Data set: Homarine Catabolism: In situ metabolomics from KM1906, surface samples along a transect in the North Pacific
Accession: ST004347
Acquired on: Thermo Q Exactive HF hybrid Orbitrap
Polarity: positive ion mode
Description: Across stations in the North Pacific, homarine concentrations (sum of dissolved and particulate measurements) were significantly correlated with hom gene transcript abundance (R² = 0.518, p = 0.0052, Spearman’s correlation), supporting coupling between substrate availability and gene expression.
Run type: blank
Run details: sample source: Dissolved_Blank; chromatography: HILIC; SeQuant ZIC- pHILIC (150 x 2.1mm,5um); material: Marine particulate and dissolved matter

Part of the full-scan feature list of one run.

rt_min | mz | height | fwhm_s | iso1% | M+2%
0.06 | 167.107 | 8.9e4 | 6 | - | -
0.07 | 99.056 | 8.8e4 | 6 | - | -
0.12 | 110.060 | 5.5e4 | 6 | - | -
0.14 | 185.154 | 3.6e4 | 6 | - | -
0.15 | 410.161 | 7.0e4 | 9 | - | -
0.15 | 367.094 | 5.9e4 | 13 | - | -
0.15 | 312.229 | 5.7e4 | 14 | - | -
0.15 | 95.019 | 4.5e4 | 14 | - | -
0.15 | 148.112 | 3.2e4 | 27 | - | -
0.15 | 215.164 | 2.1e4 | 36 | - | -
0.17 | 363.088 | 8.2e4 | 12 | - | -
0.17 | 408.146 | 5.2e4 | 6 | - | -
0.17 | 436.177 | 3.4e4 | 6 | - | -
0.17 | 113.071 | 2.6e4 | 16 | - | -
0.17 | 149.014 | 2.0e4 | 6 | - | -
0.18 | 130.065 | 5.0e4 | 34 | - | -
0.20 | 354.099 | 3.8e4 | 12 | - | -
0.20 | 88.051 | 3.4e4 | 26 | - | -
0.20 | 325.080 | 3.3e4 | 6 | - | -
0.20 | 186.149 | 2.7e4 | 20 | - | -
0.21 | 340.268 | 8.2e4 | 84 | - | -
0.21 | 521.359 | 7.4e4 | 15 | - | -
0.21 | 358.201 | 5.9e4 | 86 | - | -
0.21 | 708.512 | 4.4e4 | 85 | - | -
0.21 | 286.212 | 3.9e4 | 40 | - | -
0.21 | 388.212 | 3.6e4 | 28 | - | -
0.21 | 428.276 | 2.9e4 | 28 | - | -
0.21 | 117.102 | 2.7e4 | 16 | - | -
0.21 | 210.028 | 2.1e4 | 12 | - | -
0.21 | 157.170 | 1.7e4 | 4 | - | -
0.21 | 302.305 | 1.7e4 | 14 | - | -
0.23 | 285.200 | 6.7e4 | 68 | - | -
0.23 | 358.233 | 2.8e4 | 18 | - | -
0.24 | 149.117 | 3.4e4 | 62 | - | -
0.24 | 191.128 | 2.0e4 | 46 | - | -
0.26 | 185.117 | 2.4e4 | 5 | - | -
0.26 | 120.081 | 2.2e4 | 22 | - | -
0.26 | 120.056 | 2.2e4 | 9 | - | -
0.26 | 319.055 | 2.1e4 | 19 | - | -
0.26 | 159.102 | 2.0e4 | 23 | - | -
0.26 | 85.051 | 1.7e4 | 14 | - | -
0.26 | 288.253 | 1.6e4 | 27 | - | -
0.28 | 126.092 | 2.0e4 | 23 | - | -
0.28 | 154.086 | 1.6e4 | 20 | - | -
0.29 | 186.952 | 2.9e4 | 70 | - | -
0.29 | 196.080 | 2.0e4 | 14 | - | -
0.29 | 371.327 | 1.9e4 | 49 | - | -
0.29 | 164.107 | 1.8e4 | 14 | - | -
0.29 | 103.131 | 1.5e4 | 20 | - | -
0.31 | 427.140 | 2.2e4 | 66 | - | -
0.31 | 97.992 | 1.8e4 | 13 | - | -
0.31 | 272.138 | 1.7e4 | 26 | - | -
0.31 | 243.207 | 1.7e4 | 5 | - | -
0.31 | 208.181 | 1.7e4 | 13 | - | -
0.32 | 174.112 | 2.8e4 | 38 | - | -
0.32 | 191.111 | 2.4e4 | 45 | - | -
0.32 | 65.027 | 2.1e4 | 38 | - | -
0.32 | 111.044 | 1.8e4 | 46 | - | -
0.32 | 344.299 | 1.8e4 | 11 | - | -
0.32 | 126.074 | 1.8e4 | 11 | - | -
0.32 | 227.201 | 1.6e4 | 8 | - | -
0.34 | 109.065 | 2.1e4 | 18 | - | -
0.34 | 137.096 | 1.6e4 | 9 | - | -
0.36 | 141.113 | 8.3e4 | 15 | - | -
0.36 | 287.121 | 2.4e4 | 34 | - | -
0.36 | 71.050 | 2.2e4 | 4 | - | -
0.36 | 101.079 | 2.0e4 | 52 | - | -
0.36 | 213.064 | 1.6e4 | 10 | - | -
0.36 | 230.065 | 1.5e4 | 13 | - | -
0.37 | 244.264 | 2.6e4 | 88 | - | -
0.37 | 251.223 | 1.9e4 | 43 | - | -
0.40 | 194.997 | 1.8e4 | 19 | - | -
0.42 | 338.056 | 2.8e4 | 54 | - | -
0.42 | 139.075 | 2.4e4 | 36 | - | -
0.42 | 227.364 | 1.8e4 | 9 | - | -
0.42 | 322.910 | 1.7e4 | 6 | - | -
0.42 | 138.091 | 1.6e4 | 5 | - | -
0.42 | 306.181 | 1.6e4 | 17 | - | -
0.43 | 72.045 | 1.5e4 | 40 | - | -
0.45 | 141.113 | 8.2e4 | 10 | - | -
0.45 | 105.045 | 4.4e4 | 11 | - | -
0.45 | 150.091 | 2.1e4 | 66 | - | -
0.45 | 384.146 | 2.1e4 | 72 | - | -
0.45 | 133.064 | 1.7e4 | 19 | - | -
0.45 | 240.232 | 1.4e4 | 18 | - | -
0.47 | 180.982 | 1.9e4 | 21 | - | -
0.50 | 384.358 | 3.2e4 | 86 | - | -
0.50 | 416.373 | 1.8e4 | 20 | - | -
0.50 | 330.264 | 1.5e4 | 10 | - | -
0.51 | 288.113 | 5.1e4 | 54 | - | -
0.51 | 329.280 | 3.2e4 | 94 | - | -
0.51 | 248.185 | 1.7e4 | 27 | - | -
0.51 | 166.050 | 1.7e4 | 63 | - | -
0.51 | 78.956 | 1.5e4 | 32 | - | -
0.53 | 93.045 | 2.7e4 | 83 | - | -
0.53 | 302.305 | 1.7e4 | 37 | - | -
0.53 | 227.212 | 1.6e4 | 35 | - | -
0.55 | 255.075 | 3.3e4 | 52 | - | -
0.55 | 192.138 | 1.9e4 | 12 | - | -
0.55 | 157.170 | 1.7e4 | 10 | - | -
0.55 | 399.394 | 1.5e4 | 36 | - | -
0.56 | 184.038 | 2.5e4 | 76 | - | -
0.56 | 246.243 | 1.8e4 | 40 | - | -
0.59 | 141.113 | 7.8e4 | 6 | - | -
0.59 | 339.088 | 3.3e4 | 27 | - | -
0.59 | 71.050 | 2.9e4 | 9 | - | -
0.61 | 256.059 | 2.1e4 | 45 | - | -
0.61 | 144.102 | 1.7e4 | 11 | - | -
0.61 | 149.014 | 1.5e4 | 10 | - | -
0.61 | 230.916 | 1.5e4 | 13 | - | -
0.61 | 259.169 | 1.4e4 | 16 | - | -
0.62 | 152.128 | 1.6e4 | 11 | - | -
0.62 | 268.154 | 1.4e4 | 21 | - | -
0.64 | 183.030 | 2.1e4 | 60 | - | -
0.64 | 383.114 | 2.0e4 | 50 | - | -
0.65 | 103.087 | 3.4e4 | 79 | - | -
0.65 | 234.918 | 1.7e4 | 25 | - | -
0.67 | 493.327 | 2.0e4 | 18 | - | -
0.67 | 156.102 | 1.5e4 | 50 | - | -
0.69 | 437.346 | 1.6e4 | 8 | - | -
0.69 | 117.066 | 1.5e4 | 8 | - | -
0.70 | 235.081 | 3.0e4 | 68 | - | -
0.70 | 158.097 | 2.6e4 | 49 | - | -
0.70 | 110.072 | 2.5e4 | 47 | - | -
0.70 | 131.162 | 2.0e4 | 41 | - | -
0.72 | 107.061 | 3.3e4 | 22 | - | -
0.72 | 318.028 | 3.2e4 | 69 | - | -
0.72 | 106.065 | 2.3e4 | 10 | - | -
0.72 | 234.206 | 1.6e4 | 11 | - | -
0.73 | 120.056 | 3.2e4 | 13 | - | -
0.73 | 123.055 | 2.9e4 | 12 | - | -
0.73 | 134.097 | 2.9e4 | 16 | - | -
0.73 | 85.051 | 2.8e4 | 16 | - | -
0.73 | 164.107 | 1.7e4 | 42 | - | -
0.73 | 316.285 | 1.6e4 | 10 | - | -
0.73 | 87.045 | 1.6e4 | 35 | - | -
0.73 | 154.086 | 1.6e4 | 19 | - | -
0.73 | 183.102 | 1.5e4 | 8 | - | -
0.73 | 166.975 | 1.5e4 | 70 | - | -
0.75 | 248.185 | 2.0e4 | 21 | - | -
0.75 | 438.379 | 1.9e4 | 27 | - | -
0.75 | 104.107 | 1.9e4 | 28 | - | -
0.75 | 89.060 | 1.7e4 | 35 | - | -
0.77 | 125.082 | 2.5e4 | 76 | - | -
0.77 | 242.223 | 2.1e4 | 61 | - | -
0.77 | 70.041 | 1.8e4 | 6 | - | -
0.77 | 227.347 | 1.8e4 | 11 | - | -
0.77 | 189.148 | 1.6e4 | 56 | - | -
0.77 | 208.181 | 1.5e4 | 14 | - | -
0.78 | 243.055 | 3.1e4 | 84 | - | -
0.78 | 401.887 | 1.8e4 | 13 | - | -
0.78 | 497.969 | 1.6e4 | 66 | - | -
0.80 | 139.988 | 5.0e4 | 256 | - | -
0.80 | 198.128 | 2.3e4 | 80 | - | -
0.80 | 218.211 | 2.2e4 | 75 | - | -
0.81 | 113.046 | 1.7e4 | 12 | - | -
0.81 | 325.080 | 1.7e4 | 21 | - | -
0.83 | 106.053 | 3.0e4 | 83 | - | -
0.83 | 158.093 | 1.6e4 | 9 | - | -
0.84 | 71.050 | 2.7e4 | 18 | - | -
0.84 | 249.185 | 2.1e4 | 39 | - | -
0.84 | 263.041 | 1.7e4 | 52 | - | -
0.84 | 172.097 | 1.6e4 | 35 | - | -
0.84 | 170.118 | 1.5e4 | 15 | - | -
0.84 | 205.144 | 1.5e4 | 8 | - | -
0.84 | 139.050 | 1.5e4 | 10 | - | -
0.86 | 141.113 | 7.6e4 | 15 | - | -
0.86 | 138.066 | 2.8e4 | 85 | - | -
0.86 | 126.074 | 1.7e4 | 57 | - | -
0.87 | 141.983 | 2.3e4 | 80 | - | -
0.87 | 84.045 | 1.5e4 | 6 | - | -
0.89 | 69.045 | 3.0e4 | 37 | - | -
0.89 | 314.148 | 2.4e4 | 62 | - | -
0.89 | 482.405 | 2.0e4 | 63 | - | -
0.89 | 197.154 | 1.8e4 | 11 | - | -
0.89 | 306.181 | 1.7e4 | 24 | - | -
0.89 | 182.027 | 1.5e4 | 32 | - | -
0.90 | 709.515 | 2.5e4 | 48 | - | -
0.90 | 399.891 | 2.0e4 | 42 | - | -
0.92 | 202.144 | 2.0e4 | 38 | - | -
0.92 | 262.238 | 1.8e4 | 51 | - | -
0.92 | 228.123 | 1.5e4 | 13 | - | -
0.94 | 420.332 | 1.9e4 | 13 | - | -
0.95 | 141.113 | 7.7e4 | 12 | - | -
0.95 | 227.342 | 2.0e4 | 15 | - | -
0.95 | 82.066 | 1.9e4 | 54 | - | -
0.97 | 168.946 | 2.1e4 | 74 | - | -
0.97 | 275.277 | 1.9e4 | 19 | - | -
1.00 | 552.871 | 2.0e4 | 13 | - | -
1.00 | 192.138 | 1.8e4 | 25 | - | -
1.00 | 416.374 | 1.5e4 | 10 | - | -
1.01 | 60.058 | 1.7e4 | 59 | - | -
1.01 | 142.086 | 1.7e4 | 29 | - | -
1.01 | 381.384 | 1.6e4 | 47 | - | -
1.03 | 212.033 | 2.5e4 | 75 | - | -
1.03 | 234.918 | 1.7e4 | 36 | - | -
1.03 | 100.040 | 1.6e4 | 37 | - | -
1.04 | 316.285 | 2.3e4 | 21 | - | -
1.04 | 210.028 | 1.6e4 | 21 | - | -
1.06 | 187.126 | 2.8e4 | 59 | - | -
1.06 | 181.014 | 2.0e4 | 62 | - | -
1.08 | 356.279 | 2.7e4 | 43 | - | -
1.08 | 213.113 | 1.6e4 | 25 | - | -
1.09 | 84.058 | 3.1e4 | 28 | - | -
1.09 | 126.091 | 1.9e4 | 35 | - | -
1.11 | 478.865 | 2.4e4 | 32 | - | -
1.11 | 270.038 | 1.8e4 | 20 | - | -
1.14 | 141.113 | 7.6e4 | 7 | - | -
1.14 | 340.348 | 1.5e4 | 13 | - | -
1.15 | 116.053 | 2.3e4 | 70 | - | -
1.15 | 180.982 | 1.9e4 | 30 | - | -
1.17 | 315.301 | 3.2e4 | 85 | - | -
1.17 | 382.877 | 1.9e4 | 71 | - | -
1.17 | 111.044 | 1.6e4 | 21 | - | -
1.17 | 420.332 | 1.6e4 | 15 | - | -
1.18 | 139.018 | 2.6e4 | 46 | - | -
1.18 | 147.080 | 2.2e4 | 65 | - | -
1.18 | 278.903 | 2.0e4 | 38 | - | -
1.18 | 334.310 | 1.6e4 | 40 | - | -
1.18 | 391.961 | 1.5e4 | 20 | - | -
1.20 | 146.980 | 5.4e4 | 71 | - | -
1.20 | 191.128 | 1.6e4 | 7 | - | -
1.20 | 240.918 | 1.6e4 | 13 | - | -
1.20 | 218.936 | 1.6e4 | 21 | - | -
1.20 | 88.022 | 1.5e4 | 31 | - | -
1.25 | 187.180 | 1.5e4 | 18 | - | -
1.28 | 84.056 | 2.6e4 | 10 | - | -
1.28 | 71.050 | 2.5e4 | 19 | - | -
1.29 | 208.127 | 4.4e4 | 84 | - | -
1.29 | 438.379 | 1.8e4 | 24 | - | -
1.29 | 200.201 | 1.6e4 | 8 | - | -
1.29 | 108.045 | 1.6e4 | 13 | - | -
1.29 | 264.159 | 1.6e4 | 17 | - | -
1.31 | 256.264 | 3.1e4 | 51 | - | -
1.31 | 312.041 | 2.2e4 | 22 | - | -
1.31 | 120.056 | 2.0e4 | 24 | - | -
1.31 | 211.169 | 1.8e4 | 18 | - | -
1.31 | 194.997 | 1.7e4 | 7 | - | -
1.31 | 165.139 | 1.6e4 | 27 | - | -
1.31 | 259.169 | 1.6e4 | 20 | - | -
1.32 | 234.185 | 3.0e4 | 46 | - | -
1.32 | 85.051 | 2.3e4 | 23 | - | -
1.32 | 227.335 | 1.8e4 | 10 | - | -
1.32 | 153.077 | 1.7e4 | 20 | - | -
1.32 | 106.065 | 1.7e4 | 17 | - | -
1.32 | 198.149 | 1.6e4 | 36 | - | -
1.34 | 251.991 | 4.1e4 | 93 | - | -
1.34 | 353.936 | 2.4e4 | 83 | - | -
1.34 | 168.123 | 1.7e4 | 24 | - | -
1.34 | 133.064 | 1.6e4 | 24 | - | -
1.36 | 228.232 | 3.8e4 | 56 | - | -
1.36 | 206.140 | 2.6e4 | 56 | - | -
1.36 | 111.067 | 2.5e4 | 18 | - | -
1.36 | 256.165 | 2.4e4 | 57 | - | -
1.36 | 709.515 | 2.3e4 | 27 | - | -
1.36 | 123.055 | 1.9e4 | 15 | - | -
1.36 | 117.066 | 1.6e4 | 40 | - | -
1.36 | 157.097 | 1.5e4 | 12 | - | -
1.37 | 180.102 | 1.5e4 | 35 | - | -
1.39 | 193.095 | 1.8e4 | 67 | - | -
1.40 | 399.109 | 2.5e4 | 50 | - | -
1.40 | 101.116 | 1.5e4 | 10 | - | -
1.42 | 335.011 | 8.6e4 | 7 | - | -
1.42 | 628.195 | 3.9e4 | 6 | - | -
1.42 | 629.196 | 2.7e4 | 5 | - | -
1.42 | 703.215 | 2.1e4 | 6 | - | -
1.43 | 554.176 | 5.0e4 | 6 | 36 | -
1.43 | 223.977 | 4.6e4 | 85 | - | -
1.43 | 419.315 | 3.8e4 | 7 | - | -
1.43 | 391.073 | 3.3e4 | 6 | - | -
1.43 | 480.157 | 3.0e4 | 7 | - | -
1.43 | 702.213 | 2.8e4 | 6 | - | -
1.43 | 416.373 | 2.7e4 | 14 | - | -
1.43 | 776.233 | 2.4e4 | 6 | - | -
1.43 | 313.176 | 2.3e4 | 85 | - | -
1.43 | 355.368 | 2.2e4 | 42 | - | -
1.43 | 214.984 | 1.5e4 | 16 | - | -
1.45 | 472.436 | 9.0e4 | 7 | 27 | -
1.45 | 444.405 | 8.6e4 | 6 | 20 | -
1.45 | 610.184 | 8.0e4 | 8 | 58 | 49
1.45 | 464.374 | 6.6e4 | 6 | - | -
1.45 | 536.166 | 4.1e4 | 9 | - | -
1.45 | 427.378 | 2.9e4 | 6 | - | -
1.45 | 371.101 | 2.5e4 | 5 | - | -
1.45 | 389.112 | 2.5e4 | 7 | - | -
1.45 | 537.167 | 2.4e4 | 6 | - | -
1.45 | 463.131 | 2.2e4 | 5 | - | -
1.45 | 704.213 | 2.1e4 | 4 | - | -
1.45 | 492.405 | 1.5e4 | 5 | - | -
1.47 | 684.203 | 5.7e4 | 8 | 69 | 50
1.47 | 345.202 | 5.0e4 | 6 | - | -
1.47 | 348.202 | 2.7e4 | 7 | - | -
1.47 | 223.064 | 2.4e4 | 9 | - | -
1.47 | 758.222 | 2.1e4 | 5 | - | -
1.47 | 166.086 | 1.8e4 | 23 | - | -
1.48 | 317.171 | 4.4e4 | 7 | - | -
1.48 | 89.060 | 1.7e4 | 21 | - | -
1.51 | 273.097 | 3.3e4 | 12 | - | -
1.51 | 340.248 | 1.7e4 | 10 | - | -
1.53 | 268.154 | 3.1e4 | 11 | - | -
1.53 | 150.027 | 2.9e4 | 22 | - | -
1.53 | 227.201 | 1.5e4 | 43 | - | -
1.54 | 294.952 | 5.5e4 | 83 | - | -
1.54 | 190.050 | 3.9e4 | 20 | - | -
1.54 | 327.008 | 3.4e4 | 6 | - | -
1.54 | 260.164 | 3.4e4 | 13 | - | -
1.54 | 335.978 | 2.9e4 | 44 | - | -
1.54 | 228.105 | 2.1e4 | 9 | - | -
1.56 | 277.128 | 5.2e4 | 11 | - | -
1.56 | 328.191 | 4.0e4 | 8 | - | -
1.56 | 311.185 | 3.9e4 | 9 | - | -
1.56 | 356.243 | 3.4e4 | 10 | - | -
1.56 | 329.005 | 2.7e4 | 8 | - | -
1.56 | 267.195 | 2.7e4 | 6 | - | -
1.57 | 314.232 | 7.6e4 | 11 | - | -
1.57 | 199.170 | 6.7e4 | 8 | - | -
1.57 | 185.154 | 6.6e4 | 12 | - | -
1.57 | 322.186 | 6.2e4 | 7 | - | -
1.57 | 233.174 | 6.1e4 | 11 | - | -
1.57 | 202.180 | 3.8e4 | 16 | - | -
1.57 | 249.206 | 3.6e4 | 10 | - | -
1.57 | 330.264 | 3.0e4 | 8 | - | -
1.57 | 288.253 | 2.9e4 | 12 | - | -
1.57 | 225.185 | 2.3e4 | 11 | - | -
1.57 | 283.165 | 1.8e4 | 6 | - | -
1.59 | 293.195 | 7.0e4 | 9 | - | -
1.59 | 205.143 | 6.8e4 | 9 | - | -
1.59 | 254.139 | 5.6e4 | 9 | - | -
1.59 | 288.181 | 5.3e4 | 12 | - | -
1.59 | 93.041 | 4.8e4 | 112 | - | -
1.59 | 279.159 | 4.7e4 | 86 | - | -
1.59 | 283.133 | 4.5e4 | 9 | - | -
1.59 | 280.175 | 4.4e4 | 12 | - | -
1.59 | 116.071 | 4.1e4 | 10 | - | -
1.59 | 249.185 | 3.6e4 | 9 | - | -
1.59 | 282.170 | 3.4e4 | 10 | - | -
1.59 | 304.175 | 3.3e4 | 8 | - | -
1.59 | 227.103 | 3.2e4 | 6 | - | -
1.59 | 250.201 | 2.8e4 | 10 | - | -
1.59 | 294.155 | 2.8e4 | 8 | - | -
1.59 | 475.298 | 2.6e4 | 24 | - | -
1.59 | 99.044 | 2.4e4 | 6 | - | -
1.59 | 243.195 | 2.4e4 | 6 | - | -
1.59 | 473.265 | 2.1e4 | 8 | - | -
1.59 | 328.212 | 2.1e4 | 5 | - | -
1.61 | 310.222 | 8.0e4 | 11 | - | -
1.61 | 250.165 | 7.3e4 | 10 | - | -
1.61 | 492.324 | 6.5e4 | 110 | - | -
1.61 | 234.170 | 6.1e4 | 11 | - | -
1.61 | 223.169 | 5.0e4 | 22 | - | -
1.61 | 222.170 | 4.8e4 | 14 | - | -
1.61 | 324.238 | 4.4e4 | 10 | - | -
1.61 | 256.191 | 4.0e4 | 22 | - | -
1.61 | 308.207 | 3.8e4 | 15 | - | -
1.61 | 279.180 | 3.5e4 | 7 | - | -
1.61 | 269.147 | 3.4e4 | 7 | - | -
1.61 | 318.227 | 3.1e4 | 10 | - | -
1.61 | 219.159 | 3.0e4 | 5 | - | -
1.61 | 300.180 | 2.6e4 | 7 | - | -
1.61 | 71.050 | 2.4e4 | 13 | - | -
1.62 | 199.133 | 7.2e4 | 9 | - | -
1.62 | 258.206 | 6.1e4 | 11 | - | -
1.62 | 391.960 | 5.1e4 | 14 | - | -
1.62 | 272.222 | 5.1e4 | 15 | - | -
1.62 | 313.996 | 5.0e4 | 29 | - | -
1.62 | 354.099 | 4.8e4 | 14 | - | -
1.62 | 296.207 | 4.5e4 | 10 | - | -
1.62 | 274.165 | 4.1e4 | 12 | - | -
1.62 | 354.051 | 4.1e4 | 53 | - | -
1.62 | 304.248 | 3.5e4 | 13 | - | -
1.62 | 233.154 | 2.4e4 | 6 | - | -
1.62 | 270.170 | 2.4e4 | 7 | - | -
1.62 | 191.107 | 2.4e4 | 5 | - | -
1.62 | 189.148 | 2.4e4 | 11 | - | -
1.64 | 326.254 | 7.4e4 | 11 | - | -
1.64 | 211.169 | 5.8e4 | 11 | - | -
1.64 | 316.188 | 5.5e4 | 7 | - | -
1.64 | 294.227 | 5.4e4 | 13 | - | -
1.64 | 313.212 | 4.5e4 | 5 | - | -
1.64 | 469.938 | 4.0e4 | 10 | - | -
1.64 | 113.060 | 4.0e4 | 25 | - | -
1.64 | 223.133 | 3.9e4 | 11 | - | -
1.64 | 236.164 | 3.9e4 | 16 | - | -
1.64 | 328.248 | 3.3e4 | 10 | - | -
1.64 | 167.143 | 3.2e4 | 13 | - | -
1.64 | 298.201 | 2.9e4 | 7 | - | -
1.64 | 235.190 | 2.8e4 | 5 | - | -
1.64 | 213.112 | 2.7e4 | 6 | - | -
1.64 | 286.238 | 2.6e4 | 7 | - | -
1.65 | 172.169 | 9.0e4 | 7 | - | -
1.65 | 197.154 | 8.8e4 | 11 | - | -
1.65 | 207.018 | 5.7e4 | 101 | - | -
1.65 | 179.143 | 3.9e4 | 13 | - | -
1.65 | 149.132 | 3.7e4 | 6 | - | -
1.65 | 193.159 | 3.6e4 | 10 | - | -
1.65 | 262.144 | 3.6e4 | 14 | - | -
1.65 | 312.217 | 3.0e4 | 13 | - | -
1.65 | 362.169 | 3.0e4 | 4 | - | -
1.65 | 151.096 | 2.7e4 | 15 | - | -
1.67 | 221.138 | 7.8e4 | 10 | - | -
